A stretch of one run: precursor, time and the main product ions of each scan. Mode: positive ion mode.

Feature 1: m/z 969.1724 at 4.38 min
156.073:12 253.231:9 283.144:14 311.076:23 313.061:9 333.062:43 334.068:10 354.877:17 355.043:65 355.113:13 466.998:11 503.701:8 513.560:10 515.056:9 553.478:10 642.185:13 659.101:100 659.183:11 660.101:31 660.310:11 661.097:41 662.136:8 665.091:9 683.073:11 739.061:12 753.065:9 892.044:9 929.908:11

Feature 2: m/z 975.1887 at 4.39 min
333.060:16 355.044:100 356.047:20

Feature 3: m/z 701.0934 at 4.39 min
212.929:5 270.059:4 311.086:8 313.065:6 333.061:41 333.122:8 334.064:12 355.044:100 356.049:31 357.047:7 371.082:4 389.311:4 466.994:4 513.078:5 514.060:5 548.964:5 639.232:4 659.094:4

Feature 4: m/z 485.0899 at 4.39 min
53.065:10 99.047:12 136.078:10 156.075:24 157.075:11 173.081:20 175.089:11 247.119:12 267.027:11 310.947:13 311.080:100 311.127:13 312.082:25 313.084:14 330.059:11 331.061:13 333.067:18 349.031:16 355.043:11 367.039:17 368.040:17 369.040:20 370.021:12 385.047:62 385.103:10 386.049:12 403.048:13 441.080:17

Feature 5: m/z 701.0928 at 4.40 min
238.112:7 286.005:8 311.035:7 311.078:11 325.106:10 333.063:59 333.108:11 334.111:7 335.079:9 353.680:7 354.975:7 355.044:100 355.102:10 356.045:15 357.041:7 385.052:10 385.278:7 386.051:11 410.051:8 470.515:8 488.075:11 508.974:7 520.979:7 528.498:8 589.969:8 598.989:7 659.097:7 659.143:8

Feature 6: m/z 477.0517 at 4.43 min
155.005:15 227.042:17 232.963:10 261.039:13 270.001:12 275.999:12 303.183:11 304.958:17 305.931:14 310.909:11 311.074:13 312.946:11 313.192:11 331.210:10 333.061:12 349.021:34 351.031:10 364.993:12 367.034:32 368.034:10 370.027:11 377.209:15 385.045:100 385.114:11 386.051:22 387.045:19 403.009:11 404.999:10

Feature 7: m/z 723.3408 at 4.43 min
153.068:9 155.084:10 176.067:11 217.013:15 282.931:9 311.751:10 333.063:100 334.060:52 335.067:11 355.041:10 367.051:10 381.196:11 385.049:11 413.258:17 415.273:13 419.228:10 426.020:11 430.034:10 440.957:12 467.494:10 472.960:10 495.026:10 519.928:10 536.015:11 611.043:12 632.791:11 633.295:11 633.952:10

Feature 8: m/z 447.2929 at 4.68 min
113.961:11 131.006:15 149.007:19 156.981:11 187.031:14 196.989:18 197.994:16 201.013:12 201.981:11 206.964:13 223.048:19 226.000:19 230.964:13 240.899:11 240.952:15 244.993:10 245.955:11 250.959:11 296.967:13 304.805:12 311.074:15 317.183:12 335.161:12 355.083:11 387.243:11 391.204:16 407.033:12 447.294:100

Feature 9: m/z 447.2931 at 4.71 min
97.988:9 123.117:13 149.009:8 179.065:10 195.015:9 208.106:8 228.953:8 232.002:14 237.089:14 257.983:16 258.009:8 258.977:11 261.961:9 263.943:11 268.980:11 275.091:9 292.942:9 299.866:8 307.306:11 310.930:11 314.819:8 315.977:11 318.920:10 341.160:11 353.034:9 387.278:12 445.241:8 447.295:100

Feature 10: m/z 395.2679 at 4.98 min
91.055:13 118.088:100 119.090:9 120.090:11 133.981:11 141.089:10 149.025:12 154.941:8 182.877:9 184.134:10 184.882:11 190.951:10 195.978:11 207.989:8 211.066:12 215.003:13 234.952:15 264.988:15 265.140:13 269.927:14 278.186:9 278.970:8 280.110:13 302.015:13 304.997:9 309.006:11 331.218:13 393.051:8

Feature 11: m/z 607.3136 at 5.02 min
91.057:4 191.088:6 194.930:6 233.069:5 233.131:30 234.135:5 239.021:5 249.158:5 278.189:100 279.194:33 281.962:5 319.063:6 324.895:6 326.962:5 434.427:5 441.784:4 458.132:4 561.180:5

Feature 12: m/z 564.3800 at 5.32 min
153.012:20 176.070:17 209.005:15 223.043:20 230.180:16 279.082:18 298.944:15 303.010:24 325.985:13 338.837:15 344.938:13 358.027:15 368.949:15 369.931:15 374.965:14 381.219:11 384.919:24 387.020:22 395.486:18 411.062:20 418.854:12 427.018:16 443.022:20 446.938:19 460.962:18 462.991:22 471.970:19 564.377:100

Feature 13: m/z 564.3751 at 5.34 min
123.955:23 136.060:20 136.924:15 151.009:30 169.105:18 211.987:24 217.133:15 250.179:23 252.013:19 263.053:23 294.943:17 299.133:16 317.017:19 319.223:19 324.891:26 334.893:24 342.951:18 369.034:26 391.146:22 406.068:28 410.942:18 413.226:22 434.946:18 440.089:15 461.982:23 497.821:18 505.350:21 564.383:100

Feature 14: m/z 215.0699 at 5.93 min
84.996:16 97.996:21 103.008:15 103.060:16 108.020:16 110.897:12 117.947:11 121.017:14 131.934:16 148.099:17 151.843:17 153.046:15 155.937:15 156.082:14 160.085:11 162.990:12 167.071:11 171.075:17 175.092:15 184.077:12 184.112:100 185.117:21 196.116:13 203.092:14 204.069:19 212.106:99 213.109:37

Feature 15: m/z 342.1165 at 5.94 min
108.913:9 121.975:9 130.997:9 149.015:9 159.929:11 217.968:11 229.887:10 231.018:12 242.121:10 260.037:11 262.073:9 268.095:100 269.100:10 294.100:12 298.072:12 299.164:9 305.076:12 314.084:27 316.083:15 319.095:24 327.084:9 327.879:9 328.104:12 333.106:28 334.095:26 336.068:12 340.133:9 342.118:9

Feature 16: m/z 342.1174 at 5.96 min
160.110:6 184.111:6 212.105:16 213.110:13 240.066:11 240.105:5 258.076:6 268.097:100 269.100:20 270.096:6 276.087:9 286.108:8 287.111:6 294.101:9 298.067:14 305.118:5 311.340:5 314.084:22 316.084:15 317.091:8 319.098:24 328.103:27 330.033:11 333.112:27 333.722:5 334.099:10 336.772:5 342.114:18

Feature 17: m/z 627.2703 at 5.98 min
113.059:11 155.092:9 192.843:10 228.227:9 230.162:11 267.961:10 268.039:11 268.096:100 269.103:13 270.096:9 277.097:11 286.108:16 289.165:10 313.127:48 313.245:10 314.138:53 315.149:22 315.187:9 316.253:8 333.102:13 336.116:28 347.005:9 390.098:12 398.124:8 399.080:11 404.088:9 481.170:8 567.019:8

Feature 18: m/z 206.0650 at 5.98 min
54.954:15 103.056:12 105.033:13 112.009:14 119.084:16 139.000:15 156.957:9 160.080:14 181.085:14 184.112:100 185.115:11 186.049:10 192.815:11 193.072:8 193.116:12 196.097:13 200.064:11 200.107:16

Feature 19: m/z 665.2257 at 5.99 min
267.756:5 268.091:5 336.119:15 352.094:100 352.918:4 353.098:32 354.103:7 451.075:6 489.667:5

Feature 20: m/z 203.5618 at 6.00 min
56.038:27 88.965:44 100.095:71 101.961:68 110.071:53 122.140:49 131.970:45 132.975:78 143.069:75 147.044:39 162.010:55 164.180:39 184.113:100 184.139:23

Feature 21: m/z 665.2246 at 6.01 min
136.062:7 205.001:7 261.993:6 268.097:10 308.087:7 312.991:6 333.119:7 336.121:16 338.770:6 342.132:9 350.733:6 351.135:10 351.970:7 352.092:100 353.094:59 354.089:7 354.211:6 355.087:6 406.059:6 407.102:7 424.093:6 446.530:7 467.385:7 483.968:6 490.190:6 555.015:7 559.975:6 577.057:7

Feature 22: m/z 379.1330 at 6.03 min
156.983:7 195.048:8 268.094:26 269.101:7 270.095:6 280.948:8 314.092:17 314.121:14 315.083:7 318.664:8 319.098:7 319.165:7 320.091:8 328.099:30 333.110:37 333.177:7 334.092:7 334.121:8 336.118:100 337.122:28 338.133:18 340.668:7 342.117:69 354.121:7 357.097:9 359.234:7 370.096:11 377.234:7

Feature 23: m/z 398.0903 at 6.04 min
100.992:9 131.002:19 210.935:9 212.103:15 231.003:9 240.068:23 258.080:21 268.095:100 274.063:10 276.090:24 276.146:9 280.060:11 281.071:9 294.098:22 295.103:9 297.039:9 298.075:14 299.081:9 300.083:9 316.084:44 334.093:37 336.123:32 337.121:40 338.134:10 343.113:9 346.100:10 388.076:11 398.090:12

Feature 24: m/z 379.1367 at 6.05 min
184.029:6 194.888:10 201.086:10 212.109:10 221.158:8 225.140:10 228.974:8 241.227:8 245.046:7 256.918:6 268.096:21 269.103:9 270.007:8 294.100:8 308.095:10 314.082:19 319.092:8 328.110:23 329.102:14 333.113:14 333.161:7 336.119:100 336.185:10 337.124:18 338.132:11 342.114:19 342.321:8 370.095:8

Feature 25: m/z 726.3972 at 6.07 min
169.012:11 203.087:12 203.992:9 311.193:13 334.053:11 336.122:100 337.122:18 338.112:10 339.197:21 351.981:11 354.125:9 361.216:13 399.076:10 438.398:9 448.335:9 458.983:10 496.753:12 501.153:10 506.177:14 509.914:9 525.081:12 532.018:11 545.947:10 551.512:10 636.357:9 643.982:14 663.002:9 686.174:10

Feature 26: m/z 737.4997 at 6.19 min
84.082:12 117.092:11 123.120:11 151.014:11 156.128:11 176.064:10 226.159:11 229.122:9 242.188:11 258.015:9 258.151:12 336.134:8 343.124:13 356.971:10 383.057:9 391.067:8 415.083:11 478.518:10 492.923:8 558.067:8 560.323:12 580.127:8 593.340:8 627.302:9 627.402:9 657.043:10 731.371:9 737.496:100

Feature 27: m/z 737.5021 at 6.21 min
169.022:13 234.172:11 271.015:9 274.159:11 333.138:9 337.232:9 345.101:8 360.978:9 370.918:8 431.953:11 458.315:10 461.235:13 469.137:9 488.054:13 488.893:10 548.931:14 598.027:10 606.858:10 606.917:14 608.593:11 612.843:9 632.961:13 644.012:16 645.238:8 662.987:9 675.840:9 677.588:12 737.501:100

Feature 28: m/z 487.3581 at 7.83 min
96.979:11 109.099:11 130.027:14 185.889:9 192.850:12 204.961:8 226.945:10 228.010:9 249.974:10 253.966:6 256.029:11 256.055:8 256.265:9 265.062:10 275.012:8 280.928:14 287.894:7 296.327:11 299.903:13 302.830:9 313.111:9 343.135:10 348.963:10 371.159:11 403.032:7 408.936:6 487.358:100

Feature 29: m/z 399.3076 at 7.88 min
85.064:12 140.070:11 151.195:7 153.029:8 153.154:9 191.008:7 204.933:10 222.885:7 239.031:7 264.189:5 269.979:8 270.933:5 273.114:6 276.148:9 277.219:7 296.297:7 301.148:7 318.108:9 331.203:5 337.072:6 340.342:7 350.655:9 354.189:8 399.309:100

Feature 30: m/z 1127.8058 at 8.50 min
132.103:6 159.053:8 301.821:8 321.211:5 352.986:7 353.240:5 392.854:6 415.273:5 456.840:5 460.066:8 465.355:100 465.532:7 466.357:48 467.380:9 508.040:6 611.860:5 664.442:7 669.386:5 685.430:10 685.509:7 686.454:6 687.451:7 729.465:8 793.037:5 794.443:6 827.696:5 838.288:5 838.990:6

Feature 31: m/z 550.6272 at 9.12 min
157.088:11 162.902:13 172.036:13 216.205:10 239.280:14 258.878:9 260.304:9 277.212:10 283.269:13 296.074:9 354.346:8 367.127:10 367.801:8 371.159:8 385.175:9 402.303:8 403.461:8 406.335:9 421.290:9 438.244:9 455.396:10 487.334:8 511.001:9 530.832:12 534.043:9 547.342:10 547.500:8 550.627:100

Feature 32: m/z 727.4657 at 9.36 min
685.433:100 686.436:52 687.440:16

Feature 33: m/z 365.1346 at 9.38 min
85.098:92 109.085:57 120.001:81 121.066:69 121.865:54 129.998:43 133.099:89 166.158:100 183.182:61 321.275:43 349.323:56 363.308:35

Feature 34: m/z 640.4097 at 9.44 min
87.043:24 88.048:11 107.965:12 156.041:13 165.101:12 175.129:11 176.883:11 177.116:13 202.897:11 203.128:12 229.140:20 242.281:15 256.167:14 262.177:15 284.807:16 293.136:12 294.994:11 320.225:12 336.313:14 361.337:12 384.744:12 413.323:12 422.830:11 493.373:13 515.238:12 637.393:16 638.422:12 640.401:100

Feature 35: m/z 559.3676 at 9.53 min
107.961:21 115.070:20 132.103:28 177.116:26 178.117:28 223.887:17 244.141:14 284.277:17 284.807:20 297.911:18 337.853:19 346.805:15 352.922:17 358.294:18 364.180:17 365.977:19 371.244:16 374.992:20 399.279:14 424.741:23 487.343:17 518.981:14 536.374:18 545.278:16 557.361:16 557.393:20 557.436:22 559.372:100

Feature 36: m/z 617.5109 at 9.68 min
144.082:9 202.114:11 208.141:11 227.126:12 242.114:10 253.185:11 260.163:9 287.184:9 316.681:10 319.919:10 329.239:18 330.241:17 331.178:10 349.205:10 375.250:9 402.291:13 419.330:11 449.278:11 461.265:10 502.325:14 527.224:11 569.303:10 573.352:13 574.353:10 614.345:12 614.396:11 615.579:82 617.510:100

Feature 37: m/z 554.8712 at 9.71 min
80.949:34 87.048:32 139.108:29 184.888:34 190.051:31 203.135:42 215.172:33 239.231:33 244.172:29 269.861:33 280.942:28 301.065:29 327.189:30 355.209:30 371.168:37 394.029:33 395.364:31 421.294:28 469.197:31 472.100:31 551.503:33 551.630:71 552.376:31 552.653:28 553.172:36 553.308:56 553.352:41 554.871:100

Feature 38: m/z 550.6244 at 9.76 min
93.069:9 117.092:7 118.085:8 135.178:10 144.074:9 166.090:11 172.075:9 175.134:9 203.126:10 221.144:8 221.226:7 255.162:9 268.269:7 313.128:7 349.174:7 356.857:7 383.165:7 397.314:8 456.516:7 464.836:7 467.213:8 499.365:10 511.278:7 518.310:8 528.255:9 547.344:8 548.420:10 550.626:100

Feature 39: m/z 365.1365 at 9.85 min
95.089:57 124.116:82 139.046:75 166.173:87 179.103:42 183.186:100 184.903:82 185.133:82 185.168:72 241.217:75 261.093:76 305.145:46 309.183:78 332.227:96 349.315:58 352.716:86 363.160:51

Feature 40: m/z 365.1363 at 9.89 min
107.089:79 111.039:69 147.053:74 183.181:100 184.169:51 203.053:88 232.123:53 266.167:79 286.022:76 290.128:76 311.902:75 328.297:74 341.766:88 349.327:78

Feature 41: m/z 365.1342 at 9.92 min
90.099:76 127.113:86 166.155:47 183.186:100 184.166:43 211.042:61 211.088:85 321.685:47 358.674:70 365.132:77

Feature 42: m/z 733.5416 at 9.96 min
87.046:13 107.967:6 135.122:7 177.114:7 184.071:6 184.093:6 218.068:6 235.161:6 286.136:8 335.289:6 350.238:8 351.217:7 355.248:7 415.248:6 430.256:6 436.202:8 438.784:8 467.204:7 468.206:7 480.258:11 505.335:7 576.398:6 591.389:6 591.525:10 607.393:6 688.435:6 731.407:7 733.541:100

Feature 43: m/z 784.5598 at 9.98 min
87.040:51 87.903:34 99.081:46 117.092:73 124.088:68 138.985:36 175.133:93 177.123:36 186.125:100 187.123:37 203.132:35 215.144:62 233.171:72 244.171:36 255.155:38 262.021:35 271.207:34 273.181:41 280.937:40 291.214:47 302.205:62 303.210:38 395.196:34 476.839:60 584.423:33 617.574:40 664.461:52 679.468:36

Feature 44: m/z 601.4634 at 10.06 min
85.102:7 91.055:6 117.960:5 140.963:5 168.849:5 176.062:5 184.889:5 187.894:5 260.168:5 264.244:5 311.828:5 333.835:5 350.097:5 403.312:5 407.463:5 411.276:6 412.353:5 416.217:5 457.336:5 465.368:5 561.486:6 568.564:6 593.393:7 598.404:5 599.328:5 599.374:5 599.437:5 601.463:100

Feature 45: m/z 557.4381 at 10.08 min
89.062:9 107.960:7 121.063:9 157.086:6 162.020:7 176.069:7 181.095:7 185.049:6 199.092:6 219.099:7 230.873:6 255.124:7 256.956:6 307.089:7 345.769:8 357.184:7 392.333:6 409.190:6 411.219:7 428.324:6 435.517:9 438.422:8 443.695:7 516.393:7 519.261:7 529.897:6 554.371:9 557.436:100

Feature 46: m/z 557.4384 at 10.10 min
89.061:5 107.967:7 123.122:9 133.087:7 175.027:6 176.067:6 184.893:6 185.895:6 216.928:6 227.123:5 232.975:6 243.989:6 286.103:7 299.055:7 322.203:6 376.958:5 382.342:6 454.383:6 491.081:7 492.350:6 513.449:6 515.365:5 520.400:6 548.324:6 552.858:6 554.364:6 554.865:13 557.441:100

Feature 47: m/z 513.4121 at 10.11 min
88.080:5 97.065:7 101.058:6 137.133:6 157.086:8 168.932:6 173.078:6 189.156:5 224.992:7 248.246:5 257.116:5 262.857:6 278.256:6 283.259:7 285.260:5 290.803:6 334.829:6 349.696:6 371.169:10 383.182:6 389.759:5 424.234:5 426.784:5 443.332:6 448.150:6 510.839:7 511.351:5 513.414:100

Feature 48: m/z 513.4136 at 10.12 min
133.087:6 135.000:4 170.091:6 176.091:4 191.149:4 227.192:5 252.986:4 256.267:6 257.279:5 261.065:4 283.263:6 289.831:5 316.671:5 342.797:4 347.328:4 369.091:4 371.164:6 371.275:4 399.199:5 407.259:5 426.809:5 443.131:5 463.077:7 473.799:5 487.405:5 510.417:4 511.279:7 513.411:100

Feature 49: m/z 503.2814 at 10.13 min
82.947:17 107.967:18 109.106:18 134.942:14 135.005:13 139.068:13 165.089:17 168.075:14 169.002:13 217.104:14 273.183:13 287.154:12 291.169:13 311.120:14 321.130:17 327.175:16 357.147:13 371.166:30 444.991:15 457.197:15 457.274:14 457.380:12 459.333:20 488.445:13 501.341:20 501.375:24 501.505:14 503.287:100

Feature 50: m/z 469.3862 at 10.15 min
121.059:5 124.119:7 137.066:6 172.005:9 172.112:7 172.119:6 198.961:6 199.126:7 219.044:5 242.244:5 242.947:7 270.237:6 299.346:5 301.083:6 304.983:5 329.180:5 338.091:6 346.979:5 355.082:5 379.304:8 381.802:6 389.166:6 427.355:10 451.024:5 466.537:5 467.219:7 467.704:4 469.386:100

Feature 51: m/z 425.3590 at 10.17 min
80.949:12 96.091:8 97.079:16 107.087:14 135.007:6 137.129:11 162.073:12 165.058:7 167.097:11 189.161:7 192.820:10 240.268:9 261.109:12 264.234:13 289.053:11 303.225:14 321.336:8 365.236:15 371.167:10 375.319:12 381.293:8 383.119:7 383.322:9 387.103:10 405.143:8 423.214:12 423.386:8 425.358:100

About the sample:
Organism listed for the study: Homo sapiens
Instrument: maXis
Preparation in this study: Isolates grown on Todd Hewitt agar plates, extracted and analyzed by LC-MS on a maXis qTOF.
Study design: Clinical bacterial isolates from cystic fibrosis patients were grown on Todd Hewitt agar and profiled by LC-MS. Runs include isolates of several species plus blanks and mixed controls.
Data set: CF Strains Todd Hewitt Agar
Tags: Cystic fibrosis, bacterial isolates
